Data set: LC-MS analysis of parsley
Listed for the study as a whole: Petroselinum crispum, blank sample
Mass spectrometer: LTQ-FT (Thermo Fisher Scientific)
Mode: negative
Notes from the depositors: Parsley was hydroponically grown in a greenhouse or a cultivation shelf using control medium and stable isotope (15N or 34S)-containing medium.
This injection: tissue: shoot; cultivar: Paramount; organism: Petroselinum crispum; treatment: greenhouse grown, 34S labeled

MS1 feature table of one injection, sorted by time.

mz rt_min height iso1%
650.0003 49.93 2.6e4 -
729.0978 49.93 2.4e4 34
833.1202 49.93 2.1e4 -
565.2148 49.97 6.7e4 24
521.2247 49.97 3.5e4 25
526.1973 50.01 4.0e4 -
581.5853 50.01 3.9e4 -
613.8947 50.01 3.4e4 -
552.5068 50.01 2.6e4 -
690.6284 50.01 2.5e4 -
1247.2991 50.01 2.3e4 70
1301.3662 50.01 2.0e4 -
356.4581 50.01 1.8e4 -
421.2086 50.04 6.9e4 20
1193.3592 50.04 3.4e4 63
1157.3594 50.04 2.2e4 40
1067.2438 50.04 2.1e4 70
993.2898 50.07 4.8e4 50
467.2140 50.07 3.2e4 -
1399.3439 50.07 3.1e4 -
1097.4092 50.07 2.8e4 73
690.6622 50.07 2.3e4 -
635.2564 50.10 9.7e4 26
709.1992 50.10 7.5e4 38
413.2186 50.10 6.8e4 21
607.2043 50.10 4.6e4 34
1107.3581 50.10 2.9e4 57
545.1310 50.10 2.8e4 28
699.1684 50.10 2.2e4 53
1313.3440 50.10 2.1e4 57
1343.3561 50.10 1.8e4 55
933.2681 50.10 1.7e4 -
1071.3585 50.10 1.7e4 59
563.1415 50.15 4.8e4 27
581.6151 50.15 2.8e4 -
650.0398 50.15 2.3e4 -
453.1045 50.15 2.3e4 -
613.9255 50.15 2.1e4 -
905.4404 50.15 2.1e4 35
480.4679 50.15 1.7e4 -
